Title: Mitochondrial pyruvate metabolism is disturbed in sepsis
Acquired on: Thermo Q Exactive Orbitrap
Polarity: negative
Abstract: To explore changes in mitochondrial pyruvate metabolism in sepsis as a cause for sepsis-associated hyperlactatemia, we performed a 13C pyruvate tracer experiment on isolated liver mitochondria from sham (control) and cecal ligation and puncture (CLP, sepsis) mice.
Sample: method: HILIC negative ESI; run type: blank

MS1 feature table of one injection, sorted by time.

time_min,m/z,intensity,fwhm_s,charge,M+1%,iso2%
12.65,140.072,3.2e5,180,-,-,-
12.66,113.024,4.4e6,319,-,-,-
12.66,152.072,5.1e5,285,-,-,-
12.67,280.158,3.2e5,38,-,-,-
12.71,186.077,1.5e6,243,-,-,-
12.71,147.030,6.6e5,9,-,-,-
12.75,157.051,1.1e6,301,-,-,-
12.75,112.040,5.4e5,364,-,-,-
12.77,210.077,6.2e5,68,-,-,-
12.77,316.139,5.7e5,35,-,-,-
12.82,198.077,9.7e5,76,-,-,-
12.82,139.040,6.9e5,18,-,-,-
12.83,169.017,1.5e6,379,-,-,-
12.83,147.030,7.5e5,5,-,-,-
12.83,172.062,5.4e5,234,-,-,-
12.84,141.056,2.7e6,88,1,8,-
12.84,144.067,2.4e6,271,-,-,-
12.93,147.030,8.8e5,9,-,-,-
12.93,284.113,3.5e5,42,-,-,-
12.96,238.108,1.1e6,92,-,-,-
12.97,302.160,9.0e5,97,-,-,-
12.97,158.893,3.8e5,5,-,-,-
12.97,249.097,3.1e5,62,-,-,-
12.98,230.176,8.8e5,215,-,-,-
12.98,183.033,4.5e5,51,-,-,-
12.99,243.142,4.3e5,59,-,-,-
13.00,161.046,1.1e7,3,-,-,-
13.00,228.087,5.6e5,133,-,-,-
13.00,199.061,4.2e5,257,-,-,-
13.01,256.118,9.1e5,248,-,-,-
13.02,117.019,6.0e6,25,-,-,-
13.04,103.040,8.9e6,93,-,-,-
13.05,242.139,3.0e6,93,-,-,-
13.05,168.067,1.1e6,428,-,-,-
13.05,158.893,3.7e5,3,-,-,-
13.09,147.030,1.3e6,7,-,-,-
13.10,127.040,4.3e6,80,-,-,-
13.10,169.048,3.9e6,63,1,5,-
13.10,125.061,1.5e6,121,-,-,-
13.10,240.124,7.8e5,92,-,-,-
13.10,173.101,5.7e5,134,-,-,-
13.10,318.154,3.4e5,80,-,-,-
13.13,182.046,4.2e5,57,-,-,-
13.13,83.050,4.1e5,73,-,-,-
13.13,259.165,3.2e5,61,-,-,-
13.13,174.077,3.1e5,236,-,-,-
13.15,150.056,1.3e6,342,1,10,-
13.18,169.051,2.1e6,118,-,-,-
13.19,139.040,6.1e5,6,-,-,-
13.26,254.960,4.2e5,88,-,-,-
13.27,171.066,3.3e6,148,-,-,-
13.28,147.030,1.8e6,12,-,-,-
13.34,103.004,3.2e6,28,-,-,-
13.34,139.040,6.1e5,10,-,-,-
13.39,147.030,2.6e6,6,-,-,-
13.39,126.020,9.0e5,34,-,-,-
13.42,115.040,1.1e7,21,-,-,-
13.44,147.030,3.4e6,3,-,-,-
13.44,240.124,8.6e5,103,-,-,-
13.44,212.911,8.2e5,21,-,-,-
13.44,139.040,5.4e5,23,-,-,-
13.44,199.061,3.7e5,39,-,-,-
13.44,194.988,3.2e5,34,-,-,-
13.48,226.108,1.4e6,81,1,12,-
13.48,141.019,4.9e5,10,-,-,-
13.51,172.958,6.4e6,183,-,-,-
13.51,186.973,1.6e6,174,-,-,-
13.51,154.947,1.4e6,128,-,-,-
13.51,232.978,8.8e5,121,-,-,-
13.51,173.957,6.8e5,109,-,-,-
13.52,155.002,8.8e6,216,-,-,-
13.52,147.030,4.8e6,5,-,-,-
13.52,230.139,4.6e5,69,-,-,-
13.55,228.196,6.5e5,69,-,-,-
13.56,108.996,1.8e6,228,-,-,-
13.56,137.061,4.5e5,81,-,-,-
13.57,113.022,1.3e6,191,-,-,-
13.57,251.055,6.0e5,25,-,-,-
13.57,240.087,4.2e5,32,-,-,-
13.57,167.071,3.1e5,322,-,-,-
13.59,258.207,4.4e5,73,-,-,-
13.64,182.082,1.2e6,145,-,-,-
13.66,199.022,3.5e5,23,-,-,-
13.69,144.075,4.0e5,68,-,-,-
13.72,191.092,1.5e6,42,-,-,-
13.73,143.071,4.8e6,85,-,-,-
13.73,274.165,1.1e6,80,-,-,-
13.77,271.202,5.3e5,84,-,-,-
13.82,179.035,5.5e5,38,-,-,-
13.83,214.108,9.3e5,164,-,-,-
13.83,353.160,3.1e5,5,-,-,-
13.86,161.082,1.6e6,51,-,-,-
13.86,149.024,3.8e5,95,-,-,-
13.86,199.061,3.6e5,9,-,-,-
13.86,133.012,3.2e5,17,-,-,-
13.92,131.035,6.1e6,61,-,-,-
13.92,254.103,2.8e6,45,-,-,-
13.92,252.123,8.0e5,50,-,-,-
13.92,166.051,6.2e5,54,-,-,-
13.92,199.007,3.5e5,27,-,-,-
